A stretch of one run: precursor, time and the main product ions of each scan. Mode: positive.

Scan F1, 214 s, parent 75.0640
m/z 51.5670 intensidad 4
m/z 54.8243 intensidad 4
m/z 55.2045 intensidad 4
m/z 57.0454 intensidad 67
m/z 57.0535 intensidad 38
m/z 58.0294 intensidad 100
m/z 65.2646 intensidad 4
m/z 73.4435 intensidad 3
m/z 75.0639 intensidad 39

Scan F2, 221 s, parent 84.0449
m/z 56.0502 intensidad 23
m/z 84.0450 intensidad 100

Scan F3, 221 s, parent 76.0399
m/z 58.0294 intensidad 33
m/z 58.0658 intensidad 15
m/z 59.0498 intensidad 11
m/z 76.0399 intensidad 100

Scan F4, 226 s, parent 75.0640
m/z 52.0513 intensidad 5
m/z 52.0533 intensidad 4
m/z 53.1625 intensidad 5
m/z 56.7741 intensidad 4
m/z 56.9655 intensidad 47
m/z 57.0342 intensidad 9
m/z 57.0454 intensidad 64
m/z 57.0535 intensidad 43
m/z 58.0294 intensidad 100
m/z 75.0640 intensidad 37

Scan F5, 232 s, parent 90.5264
m/z 56.9655 intensidad 100
m/z 79.0185 intensidad 10

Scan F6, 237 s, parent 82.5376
m/z 55.0549 intensidad 3
m/z 62.0245 intensidad 23
m/z 71.0297 intensidad 100
m/z 80.0349 intensidad 4

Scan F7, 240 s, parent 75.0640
m/z 51.6528 intensidad 3
m/z 53.4636 intensidad 3
m/z 56.5102 intensidad 4
m/z 56.9654 intensidad 58
m/z 57.0454 intensidad 62
m/z 57.0535 intensidad 17
m/z 58.0294 intensidad 100
m/z 64.6654 intensidad 4

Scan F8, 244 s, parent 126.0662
m/z 56.9655 intensidad 19
m/z 71.9525 intensidad 3
m/z 84.0561 intensidad 3
m/z 84.9602 intensidad 100
m/z 102.9706 intensidad 18
m/z 120.9810 intensidad 5

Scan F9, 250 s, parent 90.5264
m/z 56.9655 intensidad 100
m/z 70.0132 intensidad 5
m/z 79.0185 intensidad 14

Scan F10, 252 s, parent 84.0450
m/z 56.0501 intensidad 21
m/z 84.0449 intensidad 100

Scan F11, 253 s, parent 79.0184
m/z 56.9655 intensidad 100
m/z 58.5052 intensidad 8
m/z 63.9984 intensidad 10
m/z 67.5105 intensidad 22
m/z 79.0218 intensidad 11

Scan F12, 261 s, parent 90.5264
m/z 56.9655 intensidad 100
m/z 70.0133 intensidad 4
m/z 79.0184 intensidad 11

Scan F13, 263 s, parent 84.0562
m/z 56.0501 intensidad 21
m/z 84.0561 intensidad 100

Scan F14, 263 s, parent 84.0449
m/z 56.0501 intensidad 23
m/z 67.0548 intensidad 1
m/z 84.0449 intensidad 100

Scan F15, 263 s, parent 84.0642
m/z 56.0501 intensidad 100
m/z 67.0549 intensidad 4

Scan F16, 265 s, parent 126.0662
m/z 56.9655 intensidad 19
m/z 71.9525 intensidad 3
m/z 84.9603 intensidad 100
m/z 102.9706 intensidad 15
m/z 120.9810 intensidad 4

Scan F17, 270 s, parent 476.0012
m/z 56.9655 intensidad 78
m/z 98.9758 intensidad 80
m/z 116.9861 intensidad 35
m/z 185.9894 intensidad 24
m/z 202.0208 intensidad 52
m/z 244.0313 intensidad 24
m/z 252.0033 intensidad 17
m/z 260.0263 intensidad 62
m/z 278.0368 intensidad 100
m/z 396.0545 intensidad 21

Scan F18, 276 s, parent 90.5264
m/z 56.9655 intensidad 100
m/z 70.0132 intensidad 4
m/z 72.9377 intensidad 3
m/z 79.0184 intensidad 11

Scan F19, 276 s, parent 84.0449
m/z 56.0501 intensidad 20
m/z 84.0449 intensidad 100

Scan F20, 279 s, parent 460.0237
m/z 101.0088 intensidad 10
m/z 119.0191 intensidad 13
m/z 140.0556 intensidad 16
m/z 186.0433 intensidad 24
m/z 204.0539 intensidad 44
m/z 218.0277 intensidad 18
m/z 236.0259 intensidad 15
m/z 244.0487 intensidad 13
m/z 262.0592 intensidad 100
m/z 380.0805 intensidad 10

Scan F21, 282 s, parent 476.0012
m/z 56.9655 intensidad 77
m/z 98.9757 intensidad 78
m/z 116.9861 intensidad 32
m/z 185.9896 intensidad 25
m/z 202.0208 intensidad 49
m/z 234.0019 intensidad 18
m/z 244.0312 intensidad 24
m/z 260.0262 intensidad 62
m/z 278.0367 intensidad 100
m/z 396.0549 intensidad 18

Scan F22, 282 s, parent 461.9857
m/z 56.9655 intensidad 100
m/z 98.9758 intensidad 100
m/z 116.9862 intensidad 31
m/z 134.9788 intensidad 34
m/z 188.0053 intensidad 85
m/z 206.0158 intensidad 29
m/z 237.9876 intensidad 24
m/z 246.0107 intensidad 38
m/z 264.0212 intensidad 90
m/z 279.9985 intensidad 21

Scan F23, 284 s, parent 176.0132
m/z 60.9871 intensidad 9
m/z 78.9976 intensidad 37
m/z 81.0010 intensidad 9
m/z 96.0813 intensidad 4
m/z 97.0080 intensidad 95
m/z 106.9923 intensidad 35
m/z 125.0027 intensidad 100
m/z 130.0169 intensidad 5
m/z 158.0029 intensidad 21
m/z 176.0134 intensidad 15

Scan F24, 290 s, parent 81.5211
m/z 53.1646 intensidad 6
m/z 54.5875 intensidad 7
m/z 56.9654 intensidad 100
m/z 58.5054 intensidad 8
m/z 59.4835 intensidad 6
m/z 63.5435 intensidad 5
m/z 67.5105 intensidad 23
m/z 79.0548 intensidad 24

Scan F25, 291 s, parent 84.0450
m/z 56.0502 intensidad 22
m/z 67.0549 intensidad 1
m/z 84.0450 intensidad 100

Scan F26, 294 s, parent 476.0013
m/z 56.9655 intensidad 87
m/z 88.9373 intensidad 17
m/z 98.9758 intensidad 86
m/z 116.9861 intensidad 37
m/z 185.9896 intensidad 26
m/z 202.0207 intensidad 47
m/z 244.0312 intensidad 22
m/z 260.0261 intensidad 66
m/z 278.0368 intensidad 100
m/z 396.0552 intensidad 15

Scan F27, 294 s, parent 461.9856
m/z 56.9654 intensidad 91
m/z 98.9758 intensidad 90
m/z 116.9861 intensidad 44
m/z 134.9786 intensidad 29
m/z 188.0053 intensidad 91
m/z 206.0157 intensidad 35
m/z 237.9877 intensidad 31
m/z 246.0105 intensidad 35
m/z 264.0210 intensidad 100
m/z 279.9983 intensidad 22

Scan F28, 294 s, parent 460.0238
m/z 119.0189 intensidad 13
m/z 131.0190 intensidad 16
m/z 140.0558 intensidad 16
m/z 186.0433 intensidad 28
m/z 204.0539 intensidad 54
m/z 217.0378 intensidad 13
m/z 218.0278 intensidad 34
m/z 236.0260 intensidad 16
m/z 262.0592 intensidad 100
m/z 380.0818 intensidad 15

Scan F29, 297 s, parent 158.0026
m/z 54.9476 intensidad 23
m/z 60.9871 intensidad 5
m/z 70.9424 intensidad 21
m/z 78.9976 intensidad 34
m/z 88.9529 intensidad 7
m/z 97.0081 intensidad 100
m/z 106.9923 intensidad 28
m/z 111.9687 intensidad 39
m/z 125.0027 intensidad 88
m/z 129.9790 intensidad 15

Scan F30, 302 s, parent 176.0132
m/z 60.9870 intensidad 6
m/z 78.9976 intensidad 31
m/z 81.0011 intensidad 9
m/z 96.0813 intensidad 4
m/z 97.0080 intensidad 100
m/z 106.9923 intensidad 35
m/z 125.0027 intensidad 94
m/z 130.0169 intensidad 6
m/z 158.0028 intensidad 18
m/z 176.0133 intensidad 16

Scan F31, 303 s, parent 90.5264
m/z 56.9655 intensidad 100
m/z 79.0184 intensidad 10

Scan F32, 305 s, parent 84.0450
m/z 56.0501 intensidad 19
m/z 84.0450 intensidad 100

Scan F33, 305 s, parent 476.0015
m/z 56.9655 intensidad 65
m/z 98.9758 intensidad 70
m/z 116.9861 intensidad 31
m/z 185.9897 intensidad 23
m/z 202.0208 intensidad 53
m/z 220.0314 intensidad 14
m/z 244.0313 intensidad 20
m/z 260.0262 intensidad 57
m/z 278.0368 intensidad 100
m/z 396.0547 intensidad 14

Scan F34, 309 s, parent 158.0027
m/z 54.9476 intensidad 21
m/z 67.0549 intensidad 5
m/z 70.9424 intensidad 17
m/z 78.9976 intensidad 35
m/z 88.9528 intensidad 8
m/z 97.0080 intensidad 100
m/z 106.9922 intensidad 27
m/z 111.9686 intensidad 37
m/z 125.0027 intensidad 82
m/z 129.9790 intensidad 14

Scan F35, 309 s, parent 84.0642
m/z 56.0501 intensidad 100
m/z 67.0549 intensidad 3

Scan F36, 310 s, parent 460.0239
m/z 119.0191 intensidad 16
m/z 131.0189 intensidad 14
m/z 140.0556 intensidad 16
m/z 153.0269 intensidad 13
m/z 186.0433 intensidad 28
m/z 204.0538 intensidad 60
m/z 218.0280 intensidad 34
m/z 236.0257 intensidad 15
m/z 262.0592 intensidad 100
m/z 380.0813 intensidad 19

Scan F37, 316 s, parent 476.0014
m/z 56.9654 intensidad 73
m/z 88.9373 intensidad 14
m/z 98.9757 intensidad 78
m/z 116.9861 intensidad 33
m/z 185.9896 intensidad 25
m/z 202.0208 intensidad 50
m/z 220.0313 intensidad 17
m/z 244.0313 intensidad 20
m/z 260.0261 intensidad 67
m/z 278.0367 intensidad 100

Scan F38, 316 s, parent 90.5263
m/z 56.9655 intensidad 100
m/z 79.0184 intensidad 12

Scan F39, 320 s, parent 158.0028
m/z 54.9475 intensidad 14
m/z 70.0657 intensidad 4
m/z 70.9423 intensidad 18
m/z 78.9975 intensidad 32
m/z 88.9528 intensidad 7
m/z 97.0080 intensidad 100
m/z 106.9922 intensidad 27
m/z 111.9686 intensidad 35
m/z 125.0026 intensidad 74
m/z 129.9789 intensidad 14

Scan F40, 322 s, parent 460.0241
m/z 119.0191 intensidad 15
m/z 131.0189 intensidad 17
m/z 140.0555 intensidad 16
m/z 186.0433 intensidad 30
m/z 204.0538 intensidad 64
m/z 218.0278 intensidad 91
m/z 236.0258 intensidad 15
m/z 244.0486 intensidad 13
m/z 262.0591 intensidad 100
m/z 380.0811 intensidad 53

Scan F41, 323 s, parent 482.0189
m/z 55.0549 intensidad 32
m/z 104.9926 intensidad 16
m/z 114.0375 intensidad 11
m/z 142.9385 intensidad 100
m/z 144.9911 intensidad 21
m/z 199.0377 intensidad 40
m/z 240.0102 intensidad 51
m/z 241.0115 intensidad 16
m/z 337.9773 intensidad 13
m/z 382.0562 intensidad 27

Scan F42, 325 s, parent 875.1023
m/z 61.0113 intensidad 14
m/z 71.9908 intensidad 47
m/z 85.0111 intensidad 9
m/z 87.0268 intensidad 36
m/z 98.0604 intensidad 6
m/z 102.0374 intensidad 5
m/z 128.0529 intensidad 16
m/z 130.0322 intensidad 10
m/z 132.0479 intensidad 100
m/z 196.0460 intensidad 88

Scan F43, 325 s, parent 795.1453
m/z 61.0113 intensidad 13
m/z 71.9908 intensidad 50
m/z 85.0111 intensidad 8
m/z 85.0290 intensidad 8
m/z 87.0268 intensidad 38
m/z 128.0530 intensidad 20
m/z 129.0608 intensidad 8
m/z 130.0322 intensidad 10
m/z 132.0478 intensidad 100
m/z 196.0460 intensidad 78

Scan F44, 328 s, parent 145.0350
m/z 60.9871 intensidad 10
m/z 62.9297 intensidad 4
m/z 75.0267 intensidad 11
m/z 78.9976 intensidad 15
m/z 85.0289 intensidad 5
m/z 93.0371 intensidad 25
m/z 97.0080 intensidad 40
m/z 99.0445 intensidad 7
m/z 121.9664 intensidad 5
m/z 122.0195 intensidad 100

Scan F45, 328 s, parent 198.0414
m/z 56.9655 intensidad 100
m/z 71.9908 intensidad 16
m/z 73.9866 intensidad 13
m/z 110.9756 intensidad 37
m/z 128.9860 intensidad 55
m/z 132.0478 intensidad 20
m/z 134.0436 intensidad 18
m/z 146.9964 intensidad 42
m/z 174.9913 intensidad 90
m/z 193.0019 intensidad 89

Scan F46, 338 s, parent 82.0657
m/z 52.0190 intensidad 4
m/z 53.0029 intensidad 99
m/z 53.9981 intensidad 13
m/z 54.0109 intensidad 3
m/z 55.0550 intensidad 10
m/z 62.0244 intensidad 18
m/z 67.9900 intensidad 6
m/z 71.0297 intensidad 100
m/z 80.0351 intensidad 6
m/z 82.0656 intensidad 15

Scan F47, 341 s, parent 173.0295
m/z 78.9976 intensidad 8
m/z 80.9932 intensidad 7
m/z 90.9037 intensidad 19
m/z 97.0080 intensidad 15
m/z 98.9758 intensidad 8
m/z 99.0037 intensidad 55
m/z 122.0195 intensidad 100
m/z 132.0036 intensidad 17
m/z 149.9404 intensidad 10
m/z 150.0142 intensidad 86

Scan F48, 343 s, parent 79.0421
m/z 53.0029 intensidad 72
m/z 53.9981 intensidad 10
m/z 56.9654 intensidad 100
m/z 58.5053 intensidad 9
m/z 61.0113 intensidad 11
m/z 63.9985 intensidad 30
m/z 66.4977 intensidad 5
m/z 67.5106 intensidad 19
m/z 67.9900 intensidad 6
m/z 79.0422 intensidad 19

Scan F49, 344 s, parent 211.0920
m/z 68.9827 intensidad 8
m/z 78.9976 intensidad 10
m/z 86.9932 intensidad 21
m/z 97.0080 intensidad 23
m/z 99.0037 intensidad 100
m/z 100.0247 intensidad 8
m/z 105.0036 intensidad 28
m/z 126.9983 intensidad 23
m/z 128.0193 intensidad 20
m/z 147.0501 intensidad 11

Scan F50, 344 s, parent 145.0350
m/z 60.9871 intensidad 11
m/z 62.9297 intensidad 4
m/z 75.0266 intensidad 8
m/z 78.9976 intensidad 15
m/z 84.9603 intensidad 3
m/z 93.0371 intensidad 16
m/z 97.0080 intensidad 35
m/z 99.0037 intensidad 4
m/z 121.9664 intensidad 5
m/z 122.0194 intensidad 100

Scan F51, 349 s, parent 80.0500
m/z 53.0029 intensidad 55
m/z 53.9981 intensidad 7
m/z 54.0106 intensidad 5
m/z 67.9899 intensidad 15
m/z 80.0500 intensidad 100

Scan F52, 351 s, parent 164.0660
m/z 60.9871 intensidad 6
m/z 78.9976 intensidad 9
m/z 97.0080 intensidad 18
m/z 99.0036 intensidad 4
m/z 100.0247 intensidad 12
m/z 118.0351 intensidad 4
m/z 122.0194 intensidad 100
m/z 143.0189 intensidad 3
m/z 146.0600 intensidad 5
m/z 155.0188 intensidad 4

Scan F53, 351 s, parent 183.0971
m/z 55.9350 intensidad 4
m/z 56.9429 intensidad 60
m/z 72.9377 intensidad 35
m/z 90.9481 intensidad 9
m/z 97.9691 intensidad 6
m/z 99.0036 intensidad 18
m/z 113.9639 intensidad 100
m/z 131.9743 intensidad 24
m/z 141.9585 intensidad 19
m/z 159.9691 intensidad 13

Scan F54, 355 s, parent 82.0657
m/z 53.0029 intensidad 100
m/z 53.9982 intensidad 12
m/z 54.0109 intensidad 5
m/z 62.0245 intensidad 4
m/z 67.9900 intensidad 15
m/z 71.0298 intensidad 15
m/z 78.0093 intensidad 4
m/z 82.0656 intensidad 7

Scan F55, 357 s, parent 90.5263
m/z 56.9655 intensidad 100
m/z 70.0133 intensidad 6
m/z 79.0185 intensidad 10

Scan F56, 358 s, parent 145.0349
m/z 60.9871 intensidad 10
m/z 62.9297 intensidad 5
m/z 75.0266 intensidad 8
m/z 78.9976 intensidad 15
m/z 93.0370 intensidad 16
m/z 97.0080 intensidad 28
m/z 99.0037 intensidad 4
m/z 121.9663 intensidad 6
m/z 122.0194 intensidad 100

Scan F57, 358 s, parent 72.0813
m/z 55.0549 intensidad 48
m/z 57.0580 intensidad 18
m/z 72.0814 intensidad 100

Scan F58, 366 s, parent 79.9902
m/z 53.0029 intensidad 100
m/z 53.9981 intensidad 23
m/z 63.0002 intensidad 6
m/z 63.5658 intensidad 5
m/z 65.4434 intensidad 5
m/z 67.9899 intensidad 14
m/z 72.7904 intensidad 5
m/z 73.8074 intensidad 5

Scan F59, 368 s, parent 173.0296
m/z 78.9976 intensidad 9
m/z 90.9037 intensidad 14
m/z 97.0080 intensidad 14
m/z 99.0037 intensidad 48
m/z 122.0194 intensidad 100
m/z 126.1010 intensidad 12
m/z 127.1043 intensidad 20
m/z 132.0036 intensidad 21
m/z 149.9403 intensidad 12
m/z 150.0142 intensidad 89

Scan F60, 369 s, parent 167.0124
m/z 56.9654 intensidad 6
m/z 84.9602 intensidad 100
m/z 102.9705 intensidad 5
m/z 104.0579 intensidad 12
m/z 120.0809 intensidad 8
m/z 121.0843 intensidad 55
m/z 125.9863 intensidad 3

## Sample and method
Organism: Arabidopsis thaliana
MS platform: Q Exactive
Study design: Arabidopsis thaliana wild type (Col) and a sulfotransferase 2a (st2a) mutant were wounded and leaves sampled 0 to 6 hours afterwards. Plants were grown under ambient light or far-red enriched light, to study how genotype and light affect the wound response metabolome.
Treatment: wounding
Time: 1 h after wounding
Material: leaves
Setting: far-red enriched light
Method: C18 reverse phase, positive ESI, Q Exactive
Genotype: sulfotransferase 2a mutant
Extract: methanol-water (1:1)
Dataset: Athaliana WT mutant 0-6h positive mode
